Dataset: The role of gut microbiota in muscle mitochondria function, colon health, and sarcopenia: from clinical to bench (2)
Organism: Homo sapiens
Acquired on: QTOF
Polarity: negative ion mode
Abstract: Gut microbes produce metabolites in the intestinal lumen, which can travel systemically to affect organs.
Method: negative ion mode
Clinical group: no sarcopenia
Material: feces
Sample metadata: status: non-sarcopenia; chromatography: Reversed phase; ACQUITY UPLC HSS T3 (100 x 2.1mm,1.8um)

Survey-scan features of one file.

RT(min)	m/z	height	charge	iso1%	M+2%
0.80	274.061	1.5e3	-	-	-
0.81	100.041	2.9e3	-	-	-
0.81	154.062	2.7e3	-	-	-
0.81	980.013	1.9e3	1	23	-
0.82	114.056	1.9e4	1	6	-
0.82	222.098	1.3e4	1	7	-
0.82	119.035	1.2e4	1	7	-
0.82	202.072	7.9e3	1	10	-
0.82	179.056	6.2e3	1	8	-
0.82	120.063	6.2e3	1	6	-
0.82	88.041	5.5e3	-	-	-
0.82	101.025	5.4e3	-	-	-
0.82	173.094	4.6e3	-	-	-
0.82	113.025	3.8e3	-	-	-
0.82	102.056	3.1e3	-	-	-
0.82	71.015	2.9e3	-	-	-
0.82	220.082	2.4e3	-	-	-
0.82	130.051	1.9e3	-	-	-
0.82	159.078	1.8e3	-	-	-
0.82	294.119	1.8e3	-	-	-
0.82	118.051	1.6e3	-	-	-
0.82	335.145	1.5e3	-	-	-
0.82	227.114	1.2e3	-	-	-
0.82	158.082	1.2e3	-	-	-
0.82	95.062	1.1e3	-	-	-
0.83	112.986	1.6e4	-	-	-
0.83	139.051	5.6e3	-	-	-
0.83	337.161	5.5e3	-	-	-
0.83	296.134	5.4e3	-	-	-
0.83	174.041	3.3e3	-	-	-
0.83	155.046	2.2e3	-	-	-
0.83	158.046	1.9e3	-	-	-
0.83	134.028	1.8e3	-	-	-
0.83	333.140	1.7e3	1	16	-
0.83	334.075	1.7e3	-	-	-
0.83	85.030	1.7e3	-	-	-
0.83	337.124	1.6e3	-	-	-
0.83	87.046	1.6e3	-	-	-
0.83	339.176	1.6e3	-	-	-
0.83	132.031	1.4e3	-	-	-
0.83	187.108	1.4e3	-	-	-
0.83	322.115	1.3e3	-	-	-
0.83	169.062	1.3e3	-	-	-
0.83	383.119	1.2e3	-	-	-
0.83	122.025	1.2e3	-	-	-
0.83	340.124	1.1e3	-	-	-
0.83	226.083	1.1e3	-	-	-
0.84	116.072	6.8e4	1	3	-
0.84	177.040	1.1e4	1	7	-
0.84	116.035	9.2e3	-	-	-
0.84	165.040	7.3e3	-	-	-
0.84	256.059	3.9e3	-	-	-
0.84	146.046	3.7e3	-	-	-
0.84	149.046	3.4e3	-	-	-
0.84	117.020	2.5e3	-	-	-
0.84	215.033	1.9e3	-	-	-
0.84	128.036	1.8e3	-	-	-
0.84	135.030	1.6e3	-	-	-
0.84	68.996	1.6e3	-	-	-
0.84	323.098	1.6e3	1	24	-
0.84	377.085	1.5e3	-	-	-
0.84	258.075	1.4e3	-	-	-
0.84	191.056	1.3e3	-	-	-
0.84	115.041	1.1e3	-	-	-
0.84	163.062	8.0e3	-	-	-
0.84	175.072	5.6e3	-	-	-
0.84	132.067	5.5e3	-	-	-
0.84	147.030	4.3e3	-	-	-
0.84	161.045	4.1e3	-	-	-
0.84	237.061	2.6e3	-	-	-
0.84	87.009	2.5e3	-	-	-
0.84	495.182	2.3e3	-	-	-
0.84	339.096	1.9e3	-	-	-
0.84	359.074	1.9e3	-	-	-
0.84	129.020	1.7e3	-	-	-
0.84	301.104	1.5e3	-	-	-
0.84	236.078	1.3e3	-	-	-
0.84	222.991	1.1e3	-	-	-
0.85	300.039	2.7e3	-	-	-
0.85	435.127	1.9e3	-	-	-
0.85	160.062	1.7e3	-	-	-
0.85	204.087	1.4e3	-	-	-
0.85	259.093	1.3e3	-	-	-
0.85	243.062	1.3e3	-	-	-
0.85	80.966	1.1e3	-	-	-
0.86	133.051	3.7e3	-	-	-
0.86	188.056	1.4e3	-	-	-
0.88	258.082	1.1e3	-	-	-
0.88	201.025	2.2e4	1	14	8
0.88	343.037	1.1e4	1	32	26
0.88	189.957	1.7e3	-	-	-
0.88	157.035	1.2e3	-	-	-
0.89	217.003	2.1e4	1	4	-
0.89	346.011	5.9e3	1	31	34
0.89	359.014	5.0e3	1	21	19
0.89	204.000	2.9e3	1	22	-
0.89	361.988	2.5e3	1	17	-
0.89	219.977	2.3e3	-	-	-
0.89	374.991	2.0e3	-	-	-
0.89	176.981	1.6e3	-	-	-
0.89	313.027	1.5e3	-	-	-
0.89	192.958	1.4e3	-	-	-
0.90	247.014	4.6e3	-	-	-
0.90	171.015	2.5e3	1	17	77
0.91	194.928	1.2e3	-	-	-
0.92	178.951	1.1e3	-	-	-
0.93	146.967	2.4e3	-	-	-
0.94	89.025	4.1e4	1	3	-
0.97	133.051	2.7e3	-	-	-
0.98	130.088	2.7e3	-	-	-
0.99	78.959	3.6e3	-	-	-
1.01	249.980	1.6e3	-	-	-
1.08	127.871	1.9e3	-	-	-
1.08	221.845	1.4e3	-	-	-
1.08	125.874	2.8e3	-	-	-
1.08	219.847	2.2e3	-	-	-
1.08	255.822	1.4e3	-	-	-
1.08	257.819	1.3e3	-	-	-
1.09	141.868	2.8e3	-	-	-
1.09	143.865	1.8e3	-	-	-
1.10	197.808	1.4e4	-	-	-
1.10	195.811	1.2e4	-	-	-
1.10	160.842	9.1e3	-	-	-
1.10	162.839	8.1e3	-	-	-
1.10	199.805	5.3e3	-	-	-
1.10	164.836	2.3e3	-	-	-
1.11	176.837	1.5e3	-	-	-
1.12	96.961	1.5e5	-	-	-
1.12	98.957	3.5e3	-	-	-
1.12	148.044	1.3e3	-	-	-
1.13	79.958	6.7e3	-	-	-
1.13	134.047	5.8e3	-	-	-
1.13	135.031	5.2e3	-	-	-
1.13	180.067	4.3e3	1	10	-
1.13	188.056	2.8e3	-	-	-
1.13	61.989	1.9e3	-	-	-
1.13	495.182	1.5e3	-	-	-
1.13	111.020	1.1e3	-	-	-
1.13	130.088	3.0e4	1	5	-
1.13	151.026	2.7e3	-	-	-
1.13	88.041	1.2e3	-	-	-
1.14	155.046	8.5e3	-	-	-
1.14	160.044	1.4e3	-	-	-
1.14	243.062	1.4e3	-	-	-
1.14	248.023	1.2e3	-	-	-
1.19	157.014	1.6e3	-	-	-
1.20	175.025	3.4e3	-	-	-
1.21	159.066	1.9e3	-	-	-
1.23	121.044	1.7e4	1	4	-
1.23	77.055	4.0e3	-	-	-
1.23	102.028	1.5e3	-	-	-
1.24	360.071	1.2e3	-	-	-
1.25	117.020	3.1e5	1	3	-
1.25	99.009	3.6e4	1	3	-
1.25	73.030	5.4e3	-	-	-
1.25	55.019	2.0e3	-	-	-
1.25	391.019	1.9e3	1	17	-
1.25	143.952	1.5e3	-	-	-
1.25	252.934	1.1e3	-	-	-
1.26	236.969	2.2e3	-	-	-
1.27	257.028	6.4e3	1	10	-
1.27	287.957	5.6e3	-	-	-
1.27	370.960	1.1e3	-	-	-
1.28	241.884	1.3e4	1	7	48
1.28	277.860	1.2e4	1	6	91
1.28	161.045	4.1e3	-	-	-
1.28	281.854	3.0e3	-	-	-
1.28	272.995	1.4e3	-	-	-
1.28	267.898	1.3e3	-	-	-
1.31	103.040	8.1e3	1	4	-
1.32	217.962	1.2e3	-	-	-
1.34	227.905	1.9e3	-	-	-
1.45	103.040	6.4e3	1	7	-
1.46	135.012	1.5e3	-	-	-
1.47	159.066	2.1e3	-	-	-
1.53	492.182	2.4e3	1	22	-
1.55	125.025	2.3e3	-	-	-
1.56	215.887	1.4e3	-	-	-
1.66	219.852	2.8e3	-	-	-
1.67	249.978	1.8e3	-	-	-
1.67	173.082	1.7e3	-	-	-
1.71	134.047	1.2e3	-	-	-
1.72	131.035	4.2e3	-	-	-
1.73	87.046	2.4e3	-	-	-
1.76	189.957	1.4e3	-	-	-
1.80	218.996	1.5e3	-	-	-
1.81	164.072	4.6e4	1	7	-
1.81	147.046	2.5e3	-	-	-
1.81	285.947	1.2e3	-	-	-
1.82	143.071	5.2e4	1	5	1
1.82	305.910	2.0e3	-	-	-
1.82	303.912	2.0e3	-	-	-
1.86	165.042	2.2e3	-	-	-
1.87	122.894	1.2e3	-	-	-
1.90	89.025	1.2e3	-	-	-
1.90	144.067	1.1e3	-	-	-
1.92	179.039	1.1e3	-	-	-
1.95	357.076	3.5e3	1	16	-
2.01	141.868	4.0e3	-	-	-
2.02	131.035	2.6e3	-	-	-
2.04	87.046	1.6e3	-	-	-
2.17	143.865	2.6e3	-	-	-
2.17	194.928	1.1e3	-	-	-
2.22	253.119	5.6e3	1	18	-
2.24	176.038	1.1e3	-	-	-
2.28	161.082	1.6e3	-	-	-
2.31	239.997	1.6e3	-	-	-
2.34	259.130	1.2e3	-	-	-
2.36	208.113	5.4e3	1	15	-
2.38	284.125	4.6e4	1	9	1
2.38	125.874	2.8e3	-	-	-
2.38	149.028	2.4e3	-	-	-
2.38	347.120	1.5e3	-	-	-
2.38	569.256	1.4e3	-	-	-
2.38	203.083	1.3e3	-	-	-
2.38	382.092	1.1e3	-	-	-
2.38	404.073	1.1e3	-	-	-
2.39	117.056	2.4e4	1	4	-
2.39	127.871	1.8e3	-	-	-
2.39	306.107	1.3e3	-	-	-
2.43	198.033	4.0e3	1	9	43
2.46	259.130	1.6e3	-	-	-
2.47	343.097	1.5e3	-	-	-
2.51	373.172	1.2e3	-	-	-
2.51	222.077	1.9e3	-	-	-
2.55	158.082	1.9e3	-	-	-
2.55	190.054	1.8e3	-	-	-
2.55	123.045	1.6e3	-	-	-
2.58	404.219	7.4e3	-	-	-
2.60	324.022	1.2e3	-	-	-
2.64	355.162	5.0e4	1	11	1
2.64	418.157	4.0e3	1	17	-
2.64	391.138	3.2e3	1	18	29
2.64	453.129	2.8e3	1	20	-
2.64	377.144	1.1e3	-	-	-
2.65	252.087	5.0e3	1	12	-
2.66	484.204	3.0e4	1	15	2
2.66	582.170	1.2e3	-	-	-
2.67	227.103	1.9e3	-	-	-
2.68	567.276	4.7e3	1	26	-
2.70	241.108	1.6e3	-	-	-
2.76	484.204	5.6e3	1	23	-
2.77	405.223	2.5e3	1	23	-
2.78	171.012	4.2e4	1	5	3
2.78	355.162	1.2e4	1	14	-
2.78	188.093	2.4e3	-	-	-
2.79	137.061	9.0e3	1	9	-
2.79	181.050	8.2e3	1	7	-
2.79	161.082	2.1e3	-	-	-
2.79	341.892	1.5e3	-	-	-
2.80	343.889	1.4e3	-	-	-
2.80	226.035	1.3e3	-	-	-
2.95	206.046	9.8e3	1	10	-
2.95	160.040	2.3e3	-	-	-
2.95	162.056	2.3e3	-	-	-
2.95	303.018	2.0e3	1	20	-
3.00	318.109	1.1e3	-	-	-
3.00	172.991	2.9e3	-	-	-
3.03	137.025	3.6e3	-	-	-
3.03	93.035	3.2e3	-	-	-
3.04	183.083	8.6e4	1	7	1
3.04	139.092	5.3e3	1	9	-
3.04	343.923	2.1e3	-	-	-
3.04	345.920	1.8e3	-	-	-
3.04	268.059	1.3e3	-	-	-
3.05	369.028	6.2e3	1	18	6
3.05	182.076	2.0e3	-	-	-
3.06	162.839	6.6e3	-	-	-
3.06	305.915	3.7e3	1	14	56
3.06	164.836	2.1e3	-	-	-
3.06	341.891	1.7e3	-	-	-
3.06	339.875	1.4e3	-	-	-
3.06	341.874	1.3e3	-	-	-
3.06	121.029	1.2e3	-	-	-
3.06	137.061	1.1e3	-	-	-
3.07	181.051	1.6e4	1	9	-
3.07	135.046	1.2e4	1	9	-
3.07	160.842	7.8e3	-	-	-
3.07	179.035	2.0e3	-	-	-
3.07	343.888	1.7e3	-	-	-
3.07	107.051	1.1e3	-	-	-
3.08	275.023	1.1e3	-	-	-
3.09	87.046	1.3e5	1	2	-
3.09	245.034	1.1e3	-	-	-
3.11	109.030	1.4e3	-	-	-
3.16	273.007	3.9e3	1	16	-
3.18	239.997	4.9e3	1	13	-
3.18	160.040	2.5e3	1	12	-
3.18	172.098	1.2e3	-	-	-
3.22	323.125	2.4e3	-	-	-
3.24	285.171	3.8e3	1	14	-
3.24	231.069	1.3e3	-	-	-
3.25	383.043	1.9e3	1	20	-
3.25	493.290	1.8e3	1	33	-
3.28	227.129	1.1e4	1	12	-
3.31	369.028	8.0e3	1	14	-
3.33	291.087	5.4e3	1	12	-
3.33	289.071	2.9e3	1	18	-
3.33	354.082	1.1e3	-	-	-
3.33	327.063	1.1e3	-	-	-
3.34	371.097	1.1e3	-	-	-
3.35	131.071	1.9e4	1	6	-
3.35	85.066	2.3e3	-	-	-
3.36	172.098	2.5e3	-	-	-
3.37	377.135	1.2e3	-	-	-
3.41	192.066	1.5e3	-	-	-
3.43	242.013	1.8e3	-	-	-
3.43	127.871	1.1e3	-	-	-
3.44	131.071	2.3e4	-	-	-
3.44	85.066	2.3e3	-	-	-
3.44	143.071	1.2e3	-	-	-
3.45	160.040	1.2e3	-	-	-
3.48	469.079	2.0e3	1	24	-
3.49	206.082	1.4e3	-	-	-
3.50	544.243	2.1e3	1	29	-
3.51	172.098	2.3e3	-	-	-
3.52	202.109	1.7e3	-	-	-
3.53	190.051	5.3e3	1	11	-
3.53	243.124	4.9e3	1	13	-
3.53	146.062	2.3e3	-	-	-
3.55	209.046	1.9e3	-	-	-
3.56	225.113	1.4e4	1	10	-
3.56	385.954	1.4e3	-	-	-
3.57	349.978	1.5e3	-	-	-
3.57	415.186	1.2e3	1	24	-
3.57	387.952	1.1e3	-	-	-
3.58	159.066	1.1e4	1	7	-
3.58	115.077	2.5e3	-	-	-
3.64	530.227	2.1e3	1	24	-
3.67	165.056	1.5e5	1	5	1
3.67	325.897	6.5e3	1	9	83
3.67	250.033	1.2e3	-	-	-
3.68	210.041	2.3e3	-	-	-
3.68	321.145	1.6e3	-	-	-
3.68	329.891	1.5e3	-	-	-
3.68	333.133	1.3e3	-	-	-
3.68	145.087	3.2e3	-	-	-
3.70	241.108	1.3e3	-	-	-
3.73	579.149	1.7e3	1	29	-
3.74	431.097	1.6e3	1	29	-
3.77	206.082	3.5e3	1	13	-
3.77	173.082	1.3e3	-	-	-
3.83	163.040	6.2e3	-	-	-
3.83	119.051	3.4e3	-	-	-
3.83	236.093	1.5e3	-	-	-
3.85	218.086	1.9e3	-	-	-
3.89	186.114	2.6e3	-	-	-
3.93	546.168	1.0e4	1	20	30
3.93	61.989	4.3e3	-	-	-
3.93	582.144	4.1e3	1	27	70
3.93	609.163	2.0e3	1	24	30
3.94	165.056	6.1e3	1	10	-
3.95	209.949	2.1e3	1	16	19
3.95	225.927	1.6e3	-	-	-
3.98	477.295	1.2e3	-	-	-
4.00	98.067	8.9e4	1	4	-
4.00	156.072	6.9e4	1	7	1
4.00	112.082	5.8e3	1	9	-
4.00	318.910	2.2e3	-	-	-
4.00	316.913	2.1e3	-	-	-
4.00	238.074	1.2e3	-	-	-
4.01	97.060	2.8e3	-	-	-
4.01	155.065	2.2e3	-	-	-
4.02	435.128	1.8e3	1	22	-
4.07	146.061	2.1e3	-	-	-
4.07	174.056	1.6e3	-	-	-
4.07	236.056	1.4e3	-	-	-
4.07	190.051	1.3e3	-	-	-
4.07	265.046	1.2e3	-	-	-
4.08	204.067	5.5e4	1	8	1
4.08	220.061	1.4e4	1	10	-
4.08	144.045	7.2e3	1	9	-
4.08	158.061	6.6e3	1	12	-
4.08	249.051	2.4e3	-	-	-
4.08	128.051	2.4e3	-	-	-
4.08	328.931	2.2e3	-	-	-
4.08	421.103	1.6e3	1	29	-
4.08	423.119	1.5e3	1	32	-
4.08	130.066	1.2e3	-	-	-
4.08	116.050	1.2e3	-	-	-
4.08	363.098	1.1e3	-	-	-
4.08	349.119	1.7e3	-	-	-
4.08	354.155	1.3e3	-	-	-
4.09	303.050	2.3e3	1	17	-
4.12	101.061	3.9e3	-	-	-
4.23	241.108	2.4e3	-	-	-
4.24	195.811	9.2e3	-	-	-
4.27	383.007	1.1e3	-	-	-
4.27	101.061	3.3e3	-	-	-
4.31	431.098	2.5e3	1	23	-
4.32	165.072	2.3e4	1	9	-
4.32	121.082	1.5e4	1	8	-
4.33	199.805	4.9e3	-	-	-
4.33	157.087	2.2e3	-	-	-
4.33	164.066	1.1e3	-	-	-
4.36	433.113	1.8e3	1	21	-
4.37	197.808	1.0e4	-	-	-
4.41	235.000	2.2e4	1	10	6
4.41	278.990	2.1e4	-	-	-
4.41	174.997	4.7e3	1	10	-
